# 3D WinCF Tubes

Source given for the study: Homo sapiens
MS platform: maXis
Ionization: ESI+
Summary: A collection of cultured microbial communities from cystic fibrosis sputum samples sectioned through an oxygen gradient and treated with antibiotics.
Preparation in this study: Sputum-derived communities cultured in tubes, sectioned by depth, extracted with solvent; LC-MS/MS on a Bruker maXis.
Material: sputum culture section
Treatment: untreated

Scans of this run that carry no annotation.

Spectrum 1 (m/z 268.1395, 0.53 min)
mass/charge;rel_int
86.092;1489
110.030;1371
119.032;1455
121.063;906
132.099;617
135.029;997
136.060;1348
137.043;9999
138.044;1076
152.054;3300

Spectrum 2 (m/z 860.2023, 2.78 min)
mass/charge;rel_int
81.034;1235
136.058;9999
152.055;1355
161.056;2922
174.024;1371
207.083;1822
254.827;1280
305.057;3689
386.092;1371
649.095;1400

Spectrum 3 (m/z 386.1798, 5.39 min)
mass/charge;rel_int
83.932;1063
147.193;1045
151.173;1477
157.103;1225
167.084;1243
233.189;9999
234.192;2702
255.202;1153
283.959;1117
298.203;1027

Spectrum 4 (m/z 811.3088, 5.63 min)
mass/charge;rel_int
104.106;730
193.132;720
425.135;9999
426.139;3222
427.138;1814
427.207;709
428.135;709
428.207;761
551.507;771
567.973;688

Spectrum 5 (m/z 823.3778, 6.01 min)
mass/charge;rel_int
184.069;1448
293.795;1081
339.902;965
409.171;1498
437.193;9999
438.200;2163
491.000;1081
697.418;1131
727.174;998
778.980;965

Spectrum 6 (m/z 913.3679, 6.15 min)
mass/charge;rel_int
437.195;9623
438.194;3984
439.203;815
441.288;804
495.153;1158
497.152;1761
499.164;9999
500.166;3711
502.174;828
869.353;780

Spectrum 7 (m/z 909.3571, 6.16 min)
mass/charge;rel_int
264.126;1399
437.195;9999
438.197;4885
471.163;1188
493.435;1283
495.154;2413
497.161;3257
499.164;2241
500.181;1609
765.341;2107

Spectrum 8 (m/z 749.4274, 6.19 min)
mass/charge;rel_int
119.079;856
184.071;2261
325.727;945
437.194;9999
437.265;766
438.200;2452
439.195;932
440.199;945
476.307;830
607.569;804

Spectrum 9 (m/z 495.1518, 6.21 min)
mass/charge;rel_int
124.993;1144
184.072;3886
188.011;1736
211.145;1499
251.141;1164
274.197;1341
277.018;1361
437.197;9999
439.032;1301
439.198;1499

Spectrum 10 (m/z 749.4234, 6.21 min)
mass/charge;rel_int
119.082;1138
281.069;685
357.154;727
437.194;9999
438.204;3012
439.196;748
486.013;632
605.555;991
733.137;653
746.519;685

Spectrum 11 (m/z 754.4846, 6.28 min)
mass/charge;rel_int
132.146;624
184.070;3195
201.966;707
217.076;791
251.235;624
360.999;666
437.193;9999
437.267;926
438.196;1842
439.201;1477

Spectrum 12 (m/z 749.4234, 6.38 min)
mass/charge;rel_int
113.103;1155
119.083;1036
162.988;1053
215.165;1001
335.221;4619
337.115;1307
338.243;1256
437.193;9999
438.195;1629
439.200;1341

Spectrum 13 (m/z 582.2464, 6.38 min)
mass/charge;rel_int
168.039;1269
175.116;1356
176.065;1466
244.096;1313
303.114;1488
312.071;1313
331.217;1422
423.203;1334
437.195;9999
438.195;4990

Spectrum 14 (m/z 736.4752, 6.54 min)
mass/charge;rel_int
147.015;1237
184.071;3344
185.075;2124
322.275;3327
323.159;1972
411.262;1271
437.194;9999
438.197;5737
439.202;1555
549.489;1388

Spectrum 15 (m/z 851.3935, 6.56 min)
mass/charge;rel_int
125.066;939
269.705;795
299.048;900
437.193;9999
438.198;2881
439.260;795
486.982;873
599.097;795
640.242;991
807.991;1434

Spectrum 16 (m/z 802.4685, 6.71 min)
mass/charge;rel_int
51.926;1417
184.071;2754
185.079;1255
233.028;1255
254.066;1255
433.231;2529
434.237;2085
476.272;9999
477.274;1882
518.324;1417

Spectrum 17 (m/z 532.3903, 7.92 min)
mass/charge;rel_int
75.934;2291
109.097;1756
110.061;1845
133.084;1964
137.052;2113
212.798;1934
245.135;1905
313.270;1816
489.304;1727
532.391;9999

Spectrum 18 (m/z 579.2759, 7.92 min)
mass/charge;rel_int
107.082;853
167.040;841
184.070;772
269.108;784
292.151;749
321.261;795
370.179;726
542.211;726
577.517;829
579.275;9999

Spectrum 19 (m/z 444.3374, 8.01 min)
mass/charge;rel_int
142.977;3687
149.015;4821
172.153;5461
179.164;3687
184.073;6029
312.936;4751
374.248;4043
395.809;4114
397.833;4327
444.340;9999

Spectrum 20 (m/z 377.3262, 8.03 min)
mass/charge;rel_int
93.064;4660
100.003;4887
133.080;4511
171.130;5185
181.079;5864
183.089;4812
195.088;9999
265.171;4587
349.758;4436
375.260;4511

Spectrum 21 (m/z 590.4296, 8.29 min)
mass/charge;rel_int
84.077;2582
110.098;2363
122.080;2436
184.071;6545
350.159;2254
554.251;2181
567.039;2254
575.439;2363
588.405;2181
590.428;9999

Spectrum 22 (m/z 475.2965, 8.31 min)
mass/charge;rel_int
120.081;1105
185.081;1333
251.046;9999
307.110;6630
308.115;1162
322.308;1162
345.165;1162
363.168;1371
364.170;2152
431.296;1238

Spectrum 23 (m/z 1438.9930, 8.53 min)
mass/charge;rel_int
184.074;916
365.317;976
629.542;901
780.551;6694
781.544;2057
781.631;1081
782.562;9999
783.569;4055
785.563;841
791.538;871

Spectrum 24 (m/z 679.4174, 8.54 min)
mass/charge;rel_int
163.111;263
184.073;396
267.119;339
323.184;420
325.186;294
434.188;313
537.489;277
551.329;391
607.400;301
679.418;9999

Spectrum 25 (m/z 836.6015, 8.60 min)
mass/charge;rel_int
146.979;956
184.072;9999
185.075;1114
204.087;681
577.517;1525
578.517;1350
599.500;776
718.496;816
819.597;698
836.608;2143

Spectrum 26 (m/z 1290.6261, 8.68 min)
mass/charge;rel_int
637.304;9999
638.308;4523
639.312;1774
654.329;5483
655.333;1891
659.286;3891
660.296;1448
760.590;715
761.607;842
1274.612;742

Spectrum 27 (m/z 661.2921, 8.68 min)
mass/charge;rel_int
184.070;779
263.128;296
308.080;261
391.159;285
495.263;533
543.656;285
605.776;285
659.126;399
659.287;9999
661.292;1194

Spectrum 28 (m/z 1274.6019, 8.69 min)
mass/charge;rel_int
471.861;784
581.237;1113
635.503;799
637.302;9999
638.306;4765
639.320;1213
639.437;770
735.592;784
780.556;756
783.565;1099

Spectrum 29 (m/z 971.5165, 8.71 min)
mass/charge;rel_int
335.220;9999
336.225;1318
337.237;879
341.310;1030
353.223;920
638.312;906
659.286;4821
660.287;3474
661.284;1016
683.497;948

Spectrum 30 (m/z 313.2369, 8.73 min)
mass/charge;rel_int
61.927;1236
95.089;1178
99.041;9999
100.045;1122
127.036;2546
144.065;1178
148.082;1350
172.210;1312
230.139;1141
254.143;1730

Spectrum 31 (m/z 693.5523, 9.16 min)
mass/charge;rel_int
184.071;9999
185.076;2444
251.238;1972
264.267;2778
285.307;2055
308.294;2195
550.521;5527
551.514;2500
552.534;2221
553.533;3388

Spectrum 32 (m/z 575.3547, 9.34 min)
mass/charge;rel_int
251.021;1903
251.096;4265
253.100;2820
462.288;2120
463.225;2771
515.333;2048
572.403;1976
573.433;1831
573.473;1880
575.353;9999

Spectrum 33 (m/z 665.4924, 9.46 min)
mass/charge;rel_int
184.074;2333
264.271;2252
289.165;2868
353.225;3540
495.262;3672
495.297;2600
496.281;2546
523.477;2359
551.324;2922
665.493;9999

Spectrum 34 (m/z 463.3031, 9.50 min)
mass/charge;rel_int
107.047;2084
121.094;1499
141.052;2575
183.053;1710
351.173;2272
352.182;1522
353.186;1710
376.169;1826
423.371;1522
463.306;9999

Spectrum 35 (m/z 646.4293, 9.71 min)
mass/charge;rel_int
264.267;4516
280.156;3108
298.168;1346
302.139;1421
474.292;1887
586.406;1686
587.415;1899
643.315;1534
644.415;1610
646.432;9999

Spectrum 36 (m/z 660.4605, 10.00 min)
mass/charge;rel_int
269.140;3223
295.226;3115
333.144;3811
417.270;2894
465.329;4690
547.328;3700
547.367;3187
599.438;6482
600.450;3445
660.460;9999

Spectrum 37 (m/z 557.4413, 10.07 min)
mass/charge;rel_int
95.077;557
101.077;548
121.083;642
265.267;576
316.868;623
405.124;680
416.218;567
554.571;812
555.569;916
557.437;9999

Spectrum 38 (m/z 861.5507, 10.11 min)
mass/charge;rel_int
415.175;9730
416.179;4379
471.236;9999
527.301;9242
528.303;4453
563.231;2834
581.236;6684
619.293;4062
637.298;2783
675.353;3859

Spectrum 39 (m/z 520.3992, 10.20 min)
mass/charge;rel_int
190.123;2237
216.927;1689
250.145;9999
251.145;4428
278.136;4108
279.145;2282
296.149;1712
362.274;2534
394.110;1689
520.392;4338

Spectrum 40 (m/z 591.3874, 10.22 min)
mass/charge;rel_int
149.055;1704
167.069;1742
211.059;2153
213.078;7226
309.327;2715
310.307;4626
419.239;2041
421.247;1704
589.408;1686
591.385;9999

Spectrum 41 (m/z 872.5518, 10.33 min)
mass/charge;rel_int
184.075;2265
272.140;2005
283.019;2265
390.190;2057
391.199;2344
443.922;1875
445.075;2265
687.615;2005
869.602;1953
872.551;9999

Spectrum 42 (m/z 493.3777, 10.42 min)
mass/charge;rel_int
253.045;1817
309.104;1556
365.167;1880
405.326;8920
406.330;4406
433.321;9999
434.323;1926
451.333;3344
452.341;1494
454.326;1864

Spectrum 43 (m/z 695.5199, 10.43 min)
mass/charge;rel_int
228.135;795
256.132;1157
274.142;1658
284.122;620
292.153;553
302.140;1240
320.147;9999
321.154;2076
376.206;1374
394.223;651

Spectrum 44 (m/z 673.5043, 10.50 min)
mass/charge;rel_int
109.099;947
265.281;909
276.241;1088
335.220;1242
391.246;986
521.391;896
536.499;1434
545.376;1075
671.487;1037
673.504;9999

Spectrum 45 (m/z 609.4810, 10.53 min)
mass/charge;rel_int
121.064;1384
174.126;2281
177.124;2734
202.122;3037
204.136;9999
230.115;1340
248.129;1870
276.120;8344
277.125;1394
350.190;1535

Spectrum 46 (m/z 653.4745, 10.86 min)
mass/charge;rel_int
188.038;1501
252.273;1616
264.267;9999
265.271;3833
279.098;1940
293.296;1525
632.633;1986
650.503;1825
651.515;1571
653.473;6352

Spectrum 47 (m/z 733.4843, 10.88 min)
mass/charge;rel_int
184.071;9999
185.072;1116
208.111;879
279.087;992
280.087;1014
621.363;992
622.379;1037
730.538;947
731.592;879
733.481;6381

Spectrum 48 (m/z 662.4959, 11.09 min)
mass/charge;rel_int
104.008;1290
264.268;3269
267.262;1343
343.244;1360
420.307;1643
420.317;1501
523.467;1449
659.627;1272
660.638;1926
662.497;9999

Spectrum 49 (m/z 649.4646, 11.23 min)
mass/charge;rel_int
213.073;1905
252.270;988
264.267;1066
265.270;818
305.168;783
535.326;1814
589.444;1503
646.626;903
647.449;9999
649.462;7114

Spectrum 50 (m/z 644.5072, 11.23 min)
mass/charge;rel_int
139.072;6035
181.052;4333
195.063;5776
209.081;6000
211.058;7406
213.074;9999
235.062;4814
253.069;9037
309.135;8627
535.327;9594

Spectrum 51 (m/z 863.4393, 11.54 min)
mass/charge;rel_int
119.084;1681
428.255;2080
429.262;1891
574.318;1533
629.410;1597
725.091;1492
725.544;1576
860.628;1533
861.555;2353
863.437;9999

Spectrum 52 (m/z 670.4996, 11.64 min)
mass/charge;rel_int
193.084;826
229.120;801
311.293;1467
341.307;839
446.253;839
558.373;1295
559.395;1738
667.340;814
667.589;1048
670.502;9999

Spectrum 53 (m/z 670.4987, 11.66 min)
mass/charge;rel_int
177.084;594
205.140;627
239.086;870
240.087;787
268.084;619
446.247;870
462.292;611
558.375;3122
559.382;1180
670.500;9999

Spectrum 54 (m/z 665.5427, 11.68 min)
mass/charge;rel_int
202.116;1990
204.136;6269
205.136;1567
248.127;1390
251.143;1338
265.265;1902
276.122;9999
277.126;4365
294.131;3696
295.130;2324

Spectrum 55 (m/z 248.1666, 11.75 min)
mass/charge;rel_int
107.069;1026
122.064;1048
124.082;9999
125.085;983
126.054;1332
141.068;1070
149.086;1244
151.086;1398
152.072;1725
189.096;1376

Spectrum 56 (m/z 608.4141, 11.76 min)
mass/charge;rel_int
80.976;1367
123.118;2209
162.067;1640
250.245;1457
283.263;1344
313.274;2073
335.062;1594
493.156;1526
591.489;1709
608.412;9999

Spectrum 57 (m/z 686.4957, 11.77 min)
mass/charge;rel_int
101.066;9999
116.895;1595
132.099;2359
167.973;1550
216.220;1617
282.043;1483
429.084;2023
548.930;1573
549.485;3281
586.436;2405

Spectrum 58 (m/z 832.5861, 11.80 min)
mass/charge;rel_int
184.070;2036
221.079;1749
247.165;2949
338.659;2480
355.069;5639
646.486;2063
649.511;2245
773.510;2480
828.547;1854
832.594;9999

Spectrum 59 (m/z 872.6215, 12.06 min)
mass/charge;rel_int
184.073;1830
196.110;1750
277.107;3235
323.116;3210
323.327;1883
417.254;1830
633.436;1830
809.593;2573
870.609;2732
872.621;9999

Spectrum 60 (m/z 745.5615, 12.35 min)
mass/charge;rel_int
184.072;4323
194.999;2040
227.137;1474
377.181;1434
577.504;1434
603.534;9999
604.536;2344
605.549;4787
743.582;1758
745.562;3110
